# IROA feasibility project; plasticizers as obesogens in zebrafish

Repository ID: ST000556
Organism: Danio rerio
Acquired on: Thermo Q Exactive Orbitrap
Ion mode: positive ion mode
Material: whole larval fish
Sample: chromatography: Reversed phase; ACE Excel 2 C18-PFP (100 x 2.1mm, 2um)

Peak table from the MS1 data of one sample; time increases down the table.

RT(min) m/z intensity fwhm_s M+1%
10.13 225.112 5.9e4 3 -
10.14 162.076 1.5e5 2 -
10.16 89.507 1.7e5 4 -
10.16 253.142 3.9e4 10 -
10.17 323.145 1.6e5 2 15
10.17 90.503 7.5e4 6 -
10.17 318.190 5.4e4 2 18
10.17 279.204 5.0e4 2 -
10.17 339.120 4.6e4 2 -
10.17 353.156 3.8e4 3 -
10.17 257.221 4.3e4 2 -
10.18 311.146 1.9e5 3 17
10.18 144.991 4.7e4 51 -
10.18 90.506 6.2e4 2 -
10.19 191.164 3.0e5 2 13
10.19 381.188 4.9e4 5 -
10.19 353.194 4.5e4 2 -
10.19 115.112 3.8e4 3 -
10.21 82.022 2.0e5 2 -
10.21 102.060 9.5e4 13 -
10.21 83.517 7.9e4 6 -
10.22 156.042 1.5e5 51 -
10.23 102.007 9.8e4 10 -
10.23 104.532 4.2e4 67 -
10.23 82.022 1.8e5 2 -
10.24 171.138 6.6e4 3 -
10.24 369.189 7.7e4 3 21
10.25 91.524 9.6e4 11 -
10.25 349.257 5.0e4 2 -
10.25 90.550 6.3e4 4 -
10.26 83.517 7.2e4 2 -
10.26 313.162 4.9e4 7 -
10.26 337.162 5.2e4 3 -
10.26 106.029 5.1e4 53 -
10.27 102.532 2.0e5 224 -
10.27 90.503 7.4e4 7 -
10.27 216.195 4.6e4 2 -
10.27 73.532 7.7e4 6 -
10.27 83.037 5.1e4 30 -
10.28 82.022 2.0e5 2 -
10.28 90.507 6.4e4 3 -
10.28 96.526 4.1e4 50 -
10.28 102.063 7.1e4 2 -
10.30 83.517 7.3e4 7 -
10.30 295.151 6.0e4 3 -
10.30 397.183 4.4e4 5 -
10.30 221.092 1.1e5 2 14
10.30 99.014 5.7e4 9 -
10.30 90.506 6.0e4 3 -
10.31 103.031 1.2e5 83 -
10.31 88.023 1.9e5 3 -
10.31 119.086 8.1e4 6 -
10.31 152.947 6.2e4 51 -
10.32 89.507 1.6e5 2 -
10.33 82.022 1.9e5 3 -
10.33 73.532 6.6e4 2 -
10.33 165.091 5.6e4 6 -
10.33 147.080 3.9e4 4 -
10.34 306.190 4.0e4 2 -
10.34 88.023 1.8e5 2 -
10.34 91.524 9.4e4 65 -
10.34 102.061 9.3e4 40 -
10.34 94.546 9.2e4 204 -
10.34 90.548 7.8e4 13 -
10.34 109.042 5.6e4 52 -
10.35 89.507 1.7e5 5 -
10.35 237.147 5.1e4 4 -
10.35 500.379 9.7e4 4 -
10.35 103.037 6.3e4 73 -
10.35 227.128 5.7e4 3 -
10.35 211.133 4.9e4 6 -
10.36 186.019 6.5e4 51 -
10.36 171.138 4.2e4 5 -
10.36 483.352 3.8e4 4 -
10.36 102.006 8.7e4 2 -
10.37 358.201 1.0e5 2 26
10.37 82.022 1.9e5 3 -
10.37 88.023 1.9e5 3 -
10.37 97.534 5.0e4 46 -
10.38 269.136 4.0e4 3 -
10.38 381.188 8.5e4 6 21
10.38 162.007 4.0e4 50 -
10.39 277.128 6.3e4 2 -
10.39 317.148 4.8e4 2 -
10.39 387.274 7.2e4 2 24
10.40 427.264 6.7e4 2 21
10.41 291.216 1.5e5 5 16
10.41 308.243 7.3e4 5 -
10.41 313.198 9.2e4 5 19
10.42 90.507 8.1e4 9 -
10.42 83.517 7.4e4 6 -
10.42 99.014 6.3e4 8 -
10.42 230.138 3.8e4 3 -
10.43 82.022 1.9e5 3 -
10.43 111.522 6.8e4 53 -
10.43 258.169 5.5e4 3 16
10.44 157.122 4.4e4 6 -
10.45 82.022 1.9e5 2 -
10.45 98.984 1.3e5 151 -
10.45 123.049 9.4e4 84 -
